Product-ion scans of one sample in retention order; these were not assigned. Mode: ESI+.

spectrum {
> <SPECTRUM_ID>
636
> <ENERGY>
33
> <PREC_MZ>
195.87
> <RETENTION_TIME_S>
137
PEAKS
163.80:999
177.05:39
178.01:44
178.90:16
181.13:13
181.82:42
}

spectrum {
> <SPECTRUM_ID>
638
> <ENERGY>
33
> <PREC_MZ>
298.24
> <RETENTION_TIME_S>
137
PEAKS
96.91:14
135.89:999
136.96:38
144.98:23
163.05:64
}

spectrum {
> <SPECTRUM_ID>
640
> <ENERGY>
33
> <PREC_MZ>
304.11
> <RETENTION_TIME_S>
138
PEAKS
111.03:20
199.13:165
272.09:11
285.41:37
286.87:999
}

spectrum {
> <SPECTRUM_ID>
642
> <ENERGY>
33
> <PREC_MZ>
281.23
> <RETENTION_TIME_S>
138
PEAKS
96.98:234
135.98:318
138.09:452
148.93:235
150.12:362
205.01:258
205.90:665
222.18:783
263.23:999
264.28:615
}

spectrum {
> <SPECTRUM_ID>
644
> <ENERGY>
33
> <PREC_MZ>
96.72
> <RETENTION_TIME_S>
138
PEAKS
68.94:8
96.91:999
}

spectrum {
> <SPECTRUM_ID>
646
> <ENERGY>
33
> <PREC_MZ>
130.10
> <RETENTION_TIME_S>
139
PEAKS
73.90:25
130.03:999
}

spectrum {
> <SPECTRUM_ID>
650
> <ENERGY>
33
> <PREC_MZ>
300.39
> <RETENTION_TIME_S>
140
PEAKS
101.96:56
122.99:51
130.04:26
159.06:29
193.24:999
194.21:24
206.17:19
216.04:130
217.07:16
234.31:112
}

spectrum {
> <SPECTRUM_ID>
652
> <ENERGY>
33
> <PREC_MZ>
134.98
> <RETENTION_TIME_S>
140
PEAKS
72.94:10
73.90:12
88.90:999
106.91:35
116.08:18
117.03:31
135.03:280
}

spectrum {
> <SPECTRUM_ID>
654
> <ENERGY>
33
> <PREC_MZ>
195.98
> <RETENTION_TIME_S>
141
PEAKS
132.98:10
163.31:315
163.99:999
177.10:56
177.97:54
178.94:31
181.71:55
}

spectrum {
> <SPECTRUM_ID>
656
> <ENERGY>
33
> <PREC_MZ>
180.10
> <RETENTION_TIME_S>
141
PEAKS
104.86:110
120.08:177
132.08:152
132.98:628
133.97:650
135.07:119
147.93:50
161.05:84
162.10:119
163.09:999
}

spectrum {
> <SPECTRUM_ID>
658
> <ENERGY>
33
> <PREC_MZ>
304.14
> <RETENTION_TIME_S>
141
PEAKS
110.87:11
199.01:172
285.54:55
286.85:999
}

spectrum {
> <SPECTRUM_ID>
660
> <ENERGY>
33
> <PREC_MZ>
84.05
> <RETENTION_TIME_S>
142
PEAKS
82.99:40
83.84:999
}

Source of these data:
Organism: Nicotiana tabacum
Run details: strain: White Burley; method: LC-MS positive ion mode, Thermo LTQ; material: leaf
Project: M-CMV infected Nicotiana tabacum
Repository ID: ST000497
